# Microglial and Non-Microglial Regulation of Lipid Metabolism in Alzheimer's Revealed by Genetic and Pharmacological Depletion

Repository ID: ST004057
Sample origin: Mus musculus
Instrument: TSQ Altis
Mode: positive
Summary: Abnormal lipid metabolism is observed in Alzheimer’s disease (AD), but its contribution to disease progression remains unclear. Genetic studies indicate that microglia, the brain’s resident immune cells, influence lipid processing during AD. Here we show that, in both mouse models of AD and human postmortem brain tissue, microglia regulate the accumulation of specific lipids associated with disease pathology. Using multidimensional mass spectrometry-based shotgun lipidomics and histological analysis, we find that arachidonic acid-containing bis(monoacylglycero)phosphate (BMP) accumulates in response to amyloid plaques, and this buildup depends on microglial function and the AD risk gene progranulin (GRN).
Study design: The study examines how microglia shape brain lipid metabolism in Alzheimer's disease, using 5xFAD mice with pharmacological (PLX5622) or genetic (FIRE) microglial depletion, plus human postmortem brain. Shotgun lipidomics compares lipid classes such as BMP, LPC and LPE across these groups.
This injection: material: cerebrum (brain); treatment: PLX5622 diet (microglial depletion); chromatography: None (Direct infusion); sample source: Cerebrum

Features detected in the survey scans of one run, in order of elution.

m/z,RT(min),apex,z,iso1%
609.8,6.96,1.5e5,-,-
642.3,6.97,2.3e5,-,-
960.3,6.99,2.7e5,-,-
925.2,9.02,3.3e5,-,-
956.0,9.02,3.3e5,-,-
636.4,9.04,2.8e5,-,-
662.2,9.04,2.7e5,-,-
518.3,9.07,3.3e5,-,-
388.1,9.07,2.6e5,-,-
665.6,9.09,3.3e5,-,-
887.1,9.11,3.3e5,-,-
966.3,9.15,3.3e5,-,-
634.4,9.15,3.3e5,-,-
568.4,9.15,3.3e5,-,-
666.2,9.17,3.0e5,-,-
499.1,9.20,3.1e5,-,-
581.4,9.20,3.1e5,-,-
977.4,9.22,3.2e5,-,-
981.2,9.22,3.1e5,-,-
578.4,9.22,3.1e5,-,-
588.8,9.24,3.3e5,-,-
607.3,9.24,3.0e5,-,-
586.4,9.26,3.3e5,-,-
654.9,9.31,3.0e5,-,-
580.9,9.31,2.7e5,-,-
643.6,9.33,3.3e5,-,-
620.2,9.33,3.2e5,-,-
642.8,9.33,3.1e5,-,-
614.5,9.35,2.9e5,-,-
583.4,9.39,3.3e5,-,-
995.5,9.39,3.1e5,-,-
918.3,9.39,3.1e5,-,-
987.2,9.39,3.1e5,-,-
703.0,9.41,3.3e5,-,-
420.2,9.41,2.8e5,-,-
448.2,9.41,2.7e5,-,-
398.2,9.44,3.3e5,-,-
464.2,9.46,3.1e5,-,-
534.3,9.50,3.3e5,-,-
473.1,9.50,3.1e5,-,-
454.3,9.50,2.8e5,-,-
656.4,9.52,2.8e5,-,-
646.7,9.54,3.4e5,-,-
616.3,9.57,3.3e5,-,-
399.2,9.59,3.3e5,-,-
607.0,9.61,3.2e5,-,-
643.4,9.61,3.2e5,-,-
664.5,9.61,3.1e5,-,-
392.2,9.61,3.1e5,-,-
967.1,9.65,3.3e5,-,-
665.0,9.65,3.1e5,-,-
472.3,9.65,2.9e5,-,-
513.1,9.67,3.2e5,-,-
452.2,9.72,3.2e5,-,-
686.5,9.74,3.1e5,-,-
661.0,9.76,3.3e5,-,-
665.9,9.76,3.1e5,-,-
606.1,9.78,3.3e5,-,-
997.5,9.78,3.2e5,-,-
620.3,9.80,3.2e5,-,-
564.4,9.80,3.1e5,-,-
475.2,9.83,3.1e5,-,-
545.7,9.89,3.3e5,-,-
957.9,9.89,2.8e5,-,-
522.3,9.89,2.4e5,-,-
492.3,9.93,3.0e5,-,-
612.3,9.93,3.0e5,-,-
472.3,9.98,3.0e5,-,-
578.2,9.98,2.9e5,-,-
396.2,10.00,2.8e5,-,-
942.9,10.02,3.0e5,-,-
504.3,12.06,2.2e5,-,-
613.9,12.08,3.2e5,-,-
642.0,12.08,3.1e5,-,-
635.9,12.08,2.8e5,-,-
619.7,12.08,2.6e5,-,-
567.9,12.09,3.1e5,-,-
627.0,12.09,2.7e5,-,-
602.4,12.11,3.3e5,-,-
636.5,12.11,3.0e5,-,-
657.1,12.13,3.1e5,-,-
642.5,12.13,3.1e5,-,-
572.3,12.13,2.9e5,-,-
650.5,12.13,2.9e5,-,-
500.3,12.13,2.0e5,-,-
665.0,12.14,3.3e5,-,-
997.1,12.14,3.1e5,-,-
903.1,12.16,3.0e5,-,-
510.8,12.16,2.7e5,-,-
592.0,12.18,3.0e5,-,-
910.0,12.19,2.6e5,-,-
706.1,12.21,3.3e5,-,-
612.3,12.21,3.0e5,-,-
575.7,12.21,2.9e5,-,-
571.8,12.21,2.9e5,-,-
562.0,12.21,2.3e5,-,-
995.2,12.23,3.3e5,-,-
570.3,12.23,3.1e5,-,-
650.1,12.24,2.3e5,-,-
579.7,12.26,2.9e5,-,-
585.1,12.28,3.2e5,-,-
626.0,12.28,3.0e5,-,-
586.5,12.28,2.7e5,-,-
578.6,12.28,2.6e5,-,-
556.0,12.28,2.5e5,-,-
634.8,12.29,3.3e5,-,-
590.1,12.29,3.0e5,-,-
608.4,12.31,2.3e5,-,-
648.3,12.33,3.3e5,-,-
934.1,12.34,3.2e5,-,-
660.1,12.34,3.1e5,-,-
512.9,12.34,3.1e5,-,-
559.9,12.34,2.9e5,-,-
538.7,12.38,2.8e5,-,-
642.0,12.38,2.7e5,-,-
557.8,12.38,2.1e5,-,-
534.6,12.38,1.8e5,-,-
569.0,12.39,3.3e5,-,-
546.2,12.39,3.1e5,-,-
582.1,12.41,2.7e5,-,-
562.5,12.41,2.1e5,-,-
666.0,12.43,3.2e5,-,-
896.0,12.43,3.2e5,-,-
634.4,12.43,3.0e5,-,-
569.7,12.44,3.2e5,-,-
937.9,12.44,3.1e5,-,-
607.5,12.48,3.3e5,-,-
610.5,12.48,3.0e5,-,-
640.1,12.48,2.7e5,-,-
618.2,12.49,3.2e5,-,-
616.0,12.53,3.3e5,-,-
589.7,12.53,2.8e5,-,-
530.7,12.53,2.8e5,-,-
514.0,12.53,2.3e5,-,-
607.0,12.54,3.1e5,-,-
581.3,12.54,3.1e5,-,-
895.8,12.56,3.1e5,-,-
614.3,12.56,3.0e5,-,-
506.7,12.58,3.1e5,-,-
571.2,12.58,3.0e5,-,-
650.2,12.59,2.9e5,-,-
662.3,12.61,3.3e5,-,-
957.9,12.61,3.2e5,-,-
553.6,12.61,2.9e5,-,-
590.3,12.61,2.8e5,-,-
607.8,12.61,2.6e5,-,-
949.1,12.63,3.1e5,-,-
967.4,12.63,3.1e5,-,-
956.9,12.64,2.9e5,-,-
545.9,12.66,3.1e5,-,-
578.4,12.69,2.6e5,-,-
952.2,12.71,3.3e5,-,-
530.7,12.71,2.7e5,-,-
619.9,12.71,2.3e5,-,-
577.8,12.73,2.7e5,-,-
638.2,12.74,2.4e5,-,-
967.1,12.76,3.1e5,-,-
913.1,12.78,3.2e5,-,-
928.8,12.78,2.9e5,-,-
592.5,12.78,2.9e5,-,-
611.0,12.79,3.3e5,-,-
555.8,12.79,2.5e5,-,-
617.9,12.81,3.1e5,-,-
639.0,12.81,3.1e5,-,-
563.7,12.81,2.2e5,-,-
996.1,12.83,2.9e5,-,-
513.9,12.84,2.1e5,-,-
562.2,12.86,2.3e5,-,-
552.3,12.88,3.3e5,-,-
887.1,12.88,3.1e5,-,-
923.4,12.89,3.2e5,-,-
544.6,12.89,2.9e5,-,-
650.7,12.91,3.1e5,-,-
